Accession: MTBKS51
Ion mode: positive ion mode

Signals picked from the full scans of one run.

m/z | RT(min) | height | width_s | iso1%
182.986 | 4.16 | 3.6e1 | 4 | -
193.053 | 4.18 | 1.9e2 | 3 | -
326.069 | 4.18 | 7.5e1 | 3 | -
186.963 | 4.20 | 9.1e1 | 17 | -
433.117 | 4.25 | 8.2e1 | 3 | 31
186.965 | 4.25 | 7.8e1 | 3 | -
325.056 | 4.25 | 3.5e1 | 4 | -
231.054 | 4.26 | 4.4e1 | 4 | -
127.044 | 4.26 | 4.2e1 | 3 | -
340.165 | 4.27 | 6.1e1 | 3 | -
182.980 | 4.27 | 4.1e1 | 6 | -
449.109 | 4.29 | 6.9e1 | 3 | -
154.993 | 4.30 | 4.9e1 | 9 | -
519.196 | 4.31 | 6.0e1 | 4 | -
235.627 | 4.34 | 1.4e2 | 2 | -
237.197 | 4.34 | 9.4e1 | 3 | -
443.299 | 4.41 | 1.3e2 | 3 | -
741.221 | 4.42 | 1.8e2 | 3 | 39
219.107 | 4.42 | 5.3e1 | 3 | 25
118.036 | 4.44 | 8.4e1 | 3 | -
455.034 | 4.44 | 7.8e1 | 4 | -
536.000 | 4.44 | 7.3e1 | 4 | 46
402.125 | 4.44 | 7.0e1 | 3 | -
421.015 | 4.44 | 4.4e1 | 4 | -
130.069 | 4.45 | 5.4e1 | 4 | -
207.143 | 4.55 | 1.7e2 | 3 | -
440.115 | 4.55 | 1.5e2 | 3 | 46
225.155 | 4.55 | 1.1e2 | 4 | -
165.133 | 4.55 | 4.1e1 | 4 | -
189.135 | 4.55 | 4.1e1 | 5 | -
186.962 | 4.57 | 8.8e1 | 20 | -
111.983 | 4.58 | 3.8e1 | 9 | -
528.061 | 4.59 | 6.7e1 | 3 | -
154.991 | 4.59 | 4.1e1 | 4 | -
102.017 | 4.60 | 5.3e1 | 79 | -
130.012 | 4.63 | 6.4e1 | 58 | -
520.198 | 4.63 | 5.2e1 | 3 | -
503.191 | 4.64 | 1.6e2 | 3 | -
341.145 | 4.64 | 5.0e1 | 2 | -
311.130 | 4.65 | 4.6e1 | 3 | -
504.188 | 4.65 | 3.5e1 | 4 | -
110.022 | 4.66 | 3.9e1 | 45 | -
219.108 | 4.68 | 1.3e2 | 3 | 18
576.129 | 4.68 | 4.1e1 | 3 | -
873.343 | 4.68 | 7.6e1 | 5 | 47
154.993 | 4.68 | 5.2e1 | 12 | -
873.332 | 4.69 | 5.7e1 | 6 | 62
783.308 | 4.70 | 5.7e1 | 3 | -
410.032 | 4.71 | 3.8e1 | 3 | -
374.148 | 4.72 | 6.9e1 | 3 | -
237.116 | 4.74 | 4.8e1 | 4 | -
397.166 | 4.75 | 4.5e1 | 6 | -
373.137 | 4.77 | 4.6e1 | 3 | -
355.121 | 4.78 | 7.7e1 | 5 | -
397.173 | 4.79 | 4.3e1 | 2 | 40
441.138 | 4.79 | 5.2e1 | 4 | -
1019.391 | 4.80 | 7.1e1 | 4 | 44
350.013 | 4.85 | 1.4e2 | 6 | -
393.057 | 4.86 | 5.2e1 | 5 | -
1038.270 | 4.86 | 5.0e1 | 3 | -
681.158 | 4.87 | 1.3e2 | 4 | -
517.137 | 4.87 | 1.2e2 | 3 | 35
1073.154 | 4.87 | 1.1e2 | 3 | -
512.207 | 4.87 | 1.0e2 | 4 | -
413.020 | 4.87 | 8.3e1 | 4 | -
412.015 | 4.87 | 8.1e1 | 4 | -
351.015 | 4.87 | 8.1e1 | 7 | -
1419.249 | 4.87 | 5.5e1 | 4 | -
1072.148 | 4.87 | 4.9e1 | 3 | -
547.142 | 4.87 | 4.6e1 | 3 | -
1387.278 | 4.87 | 4.5e1 | 2 | -
696.158 | 4.87 | 4.3e1 | 4 | -
226.087 | 4.87 | 3.8e1 | 5 | -
679.145 | 4.88 | 1.6e2 | 3 | -
699.196 | 4.88 | 1.4e2 | 5 | -
1385.274 | 4.88 | 1.3e2 | 3 | -
363.075 | 4.88 | 1.3e2 | 4 | -
633.107 | 4.88 | 1.2e2 | 3 | -
1414.235 | 4.88 | 1.1e2 | 3 | -
513.097 | 4.88 | 1.1e2 | 3 | -
680.157 | 4.88 | 1.0e2 | 3 | -
987.198 | 4.88 | 9.3e1 | 3 | 65
379.045 | 4.88 | 9.0e1 | 5 | -
351.021 | 4.88 | 7.9e1 | 4 | -
355.073 | 4.88 | 7.8e1 | 5 | -
619.076 | 4.88 | 7.7e1 | 3 | -
601.060 | 4.88 | 6.6e1 | 4 | -
327.075 | 4.88 | 6.5e1 | 3 | -
739.078 | 4.88 | 6.5e1 | 4 | -
1060.145 | 4.88 | 6.4e1 | 3 | -
545.125 | 4.88 | 6.3e1 | 3 | -
733.087 | 4.88 | 6.1e1 | 3 | -
361.142 | 4.88 | 4.5e1 | 3 | -
776.096 | 4.88 | 4.3e1 | 4 | -
331.123 | 4.88 | 3.6e1 | 5 | -
357.083 | 4.88 | 3.6e1 | 2 | -
397.022 | 4.88 | 3.5e1 | 3 | -
392.048 | 4.89 | 1.8e2 | 4 | -
339.074 | 4.89 | 1.1e2 | 9 | -
435.031 | 4.89 | 7.3e1 | 4 | -
663.116 | 4.89 | 5.5e1 | 3 | 61
367.018 | 4.89 | 4.2e1 | 5 | -
369.098 | 4.89 | 3.4e1 | 4 | -
363.070 | 4.90 | 1.1e2 | 5 | -
229.979 | 4.90 | 8.1e1 | 3 | -
561.158 | 4.94 | 1.4e2 | 3 | -
251.187 | 4.94 | 5.8e1 | 7 | -
365.172 | 4.95 | 5.6e1 | 2 | -
251.192 | 4.95 | 5.1e1 | 8 | -
737.085 | 4.96 | 1.4e2 | 2 | -
379.050 | 4.96 | 1.0e2 | 3 | -
1075.152 | 4.96 | 8.9e1 | 3 | -
394.006 | 4.96 | 6.8e1 | 6 | -
739.073 | 4.96 | 5.0e1 | 4 | -
182.981 | 4.96 | 3.5e1 | 6 | -
365.049 | 4.96 | 1.5e2 | 8 | -
698.189 | 4.96 | 1.2e2 | 4 | -
175.045 | 4.96 | 1.0e2 | 4 | -
229.983 | 4.96 | 5.5e1 | 5 | -
373.142 | 4.96 | 5.0e1 | 6 | -
355.078 | 4.96 | 3.6e1 | 3 | -
207.423 | 4.96 | 3.5e1 | 2 | -
733.078 | 4.97 | 4.5e1 | 4 | -
182.986 | 5.00 | 4.0e1 | 3 | -
154.992 | 5.01 | 4.5e1 | 8 | -
182.196 | 5.07 | 1.3e2 | 4 | 13
154.996 | 5.07 | 5.1e1 | 8 | -
335.065 | 5.10 | 4.5e1 | 3 | -
559.204 | 5.11 | 7.4e1 | 3 | -
612.117 | 5.11 | 6.2e1 | 4 | -
207.148 | 5.11 | 4.7e1 | 3 | -
182.087 | 5.13 | 6.5e1 | 3 | -
182.084 | 5.14 | 6.7e1 | 5 | -
141.963 | 5.17 | 9.0e1 | 7 | -
237.118 | 5.18 | 7.4e1 | 3 | -
325.112 | 5.18 | 4.3e1 | 5 | -
238.104 | 5.18 | 4.1e1 | 3 | -
343.119 | 5.18 | 3.8e1 | 4 | -
186.961 | 5.23 | 8.3e1 | 4 | -
472.163 | 5.26 | 4.3e1 | 2 | -
102.017 | 5.29 | 5.0e1 | 27 | -
237.117 | 5.33 | 6.7e1 | 4 | -
154.990 | 5.40 | 5.1e1 | 3 | -
502.174 | 5.40 | 1.0e2 | 3 | 31
592.178 | 5.41 | 9.2e1 | 5 | 55
207.070 | 5.42 | 6.2e1 | 3 | -
207.073 | 5.43 | 4.9e1 | 5 | -
559.173 | 5.43 | 4.9e1 | 4 | -
186.962 | 5.45 | 1.0e2 | 24 | -
335.162 | 5.53 | 5.0e1 | 4 | -
111.988 | 5.53 | 4.0e1 | 24 | -
102.018 | 5.67 | 5.2e1 | 19 | -
186.963 | 5.68 | 1.0e2 | 14 | -
202.130 | 5.70 | 1.5e2 | 4 | 20
370.124 | 5.72 | 4.9e1 | 3 | -
207.162 | 5.72 | 4.9e1 | 4 | -
128.956 | 5.73 | 8.9e1 | 64 | -
182.978 | 5.73 | 4.1e1 | 5 | -
575.181 | 5.73 | 3.8e1 | 7 | -
309.235 | 5.77 | 4.0e1 | 5 | -
112.019 | 5.78 | 4.5e1 | 39 | -
169.984 | 5.78 | 3.5e1 | 30 | -
182.983 | 5.83 | 3.9e1 | 9 | -
154.992 | 5.87 | 6.0e1 | 21 | -
532.046 | 5.89 | 1.5e2 | 5 | 24
414.163 | 5.89 | 8.7e1 | 6 | -
138.133 | 5.89 | 7.8e1 | 5 | -
111.986 | 5.89 | 4.8e1 | 14 | -
837.355 | 5.90 | 7.3e1 | 5 | 46
218.111 | 5.90 | 6.7e1 | 5 | -
837.343 | 5.91 | 6.1e1 | 6 | 54
238.117 | 5.91 | 5.8e1 | 5 | 12
202.131 | 5.92 | 1.0e2 | 5 | -
252.114 | 5.93 | 1.1e2 | 5 | 13
325.111 | 6.00 | 6.1e1 | 5 | -
355.122 | 6.00 | 4.3e1 | 4 | -
111.987 | 6.04 | 4.1e1 | 7 | -
159.972 | 6.09 | 3.7e1 | 17 | -
141.964 | 6.10 | 9.7e1 | 75 | -
156.973 | 6.13 | 4.2e1 | 12 | -
543.208 | 6.15 | 3.4e1 | 6 | -
575.182 | 6.16 | 5.4e1 | 5 | -
823.333 | 6.19 | 9.3e1 | 7 | 59
169.986 | 6.19 | 3.5e1 | 10 | -
102.017 | 6.22 | 5.8e1 | 113 | -
575.177 | 6.22 | 3.9e1 | 8 | -
182.984 | 6.25 | 4.6e1 | 5 | -
111.988 | 6.28 | 4.8e1 | 17 | -
159.971 | 6.28 | 3.6e1 | 18 | -
543.211 | 6.30 | 8.0e1 | 4 | -
154.991 | 6.33 | 5.9e1 | 11 | -
596.122 | 6.33 | 5.2e1 | 7 | -
543.206 | 6.34 | 1.4e2 | 8 | -
525.199 | 6.34 | 9.4e1 | 6 | -
597.129 | 6.34 | 3.5e1 | 6 | -
544.216 | 6.35 | 4.1e1 | 5 | -
102.019 | 6.37 | 4.6e1 | 6 | -
130.012 | 6.38 | 7.6e1 | 98 | -
342.267 | 6.38 | 3.8e1 | 7 | -
596.114 | 6.38 | 3.6e1 | 4 | -
